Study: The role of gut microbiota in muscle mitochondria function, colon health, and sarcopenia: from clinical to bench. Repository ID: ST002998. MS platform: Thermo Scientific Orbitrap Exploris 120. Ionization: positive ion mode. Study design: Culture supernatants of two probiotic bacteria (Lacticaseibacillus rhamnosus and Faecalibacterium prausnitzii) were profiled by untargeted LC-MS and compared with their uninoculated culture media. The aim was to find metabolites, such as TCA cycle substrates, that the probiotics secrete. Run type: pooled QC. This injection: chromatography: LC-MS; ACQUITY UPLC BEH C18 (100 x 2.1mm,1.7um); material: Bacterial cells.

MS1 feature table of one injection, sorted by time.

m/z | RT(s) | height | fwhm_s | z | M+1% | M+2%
364.2 | 100 | 8.0e5 | 5 | - | - | -
457.3 | 100 | 7.7e5 | 5 | - | - | -
1018.0 | 100 | 7.7e5 | 8 | - | - | -
1011.1 | 100 | 6.9e5 | 8 | 1 | 80 | -
1112.7 | 100 | 6.8e5 | 2 | - | - | -
842.5 | 100 | 6.7e5 | 18 | - | - | -
445.3 | 100 | 6.7e5 | 11 | - | - | -
734.5 | 100 | 6.6e5 | 3 | - | - | -
656.4 | 100 | 6.4e5 | 24 | - | - | -
674.1 | 100 | 6.3e5 | 5 | - | - | -
1010.6 | 100 | 6.1e5 | 8 | - | - | -
909.6 | 100 | 6.0e5 | 3 | - | - | -
954.1 | 100 | 5.6e5 | 6 | - | - | -
666.1 | 100 | 5.5e5 | 7 | - | - | -
865.6 | 100 | 5.3e5 | 8 | - | - | -
626.4 | 100 | 5.2e5 | 11 | 1 | 63 | -
998.6 | 100 | 5.1e5 | 7 | - | - | -
704.5 | 101 | 6.4e6 | 8 | - | - | -
1047.2 | 101 | 3.3e6 | 6 | 1 | 31 | 9
1046.7 | 101 | 3.3e6 | 7 | 1 | 91 | -
305.1 | 101 | 1.7e6 | 5 | - | - | -
909.1 | 101 | 1.2e6 | 15 | - | - | -
345.2 | 101 | 1.1e6 | 9 | - | - | -
679.8 | 101 | 1.0e6 | 8 | - | - | -
958.6 | 101 | 7.3e5 | 9 | - | - | -
1004.0 | 101 | 6.6e5 | 10 | - | - | -
423.3 | 101 | 5.5e5 | 8 | - | - | -
888.1 | 101 | 5.2e5 | 9 | - | - | -
491.2 | 102 | 2.3e6 | 5 | - | - | -
273.1 | 102 | 1.3e6 | 6 | - | - | -
1033.0 | 102 | 9.5e5 | 9 | 1 | 54 | -
225.1 | 102 | 9.2e5 | 6 | - | - | -
399.2 | 102 | 8.0e5 | 6 | - | - | -
959.1 | 102 | 7.6e5 | 5 | - | - | -
118.1 | 102 | 7.5e5 | 17 | - | - | -
174.1 | 102 | 6.5e5 | 5 | - | - | -
657.1 | 102 | 6.1e5 | 9 | - | - | -
351.2 | 102 | 5.6e5 | 11 | - | - | -
110.1 | 102 | 5.6e5 | 5 | - | - | -
994.7 | 102 | 5.2e5 | 5 | - | - | -
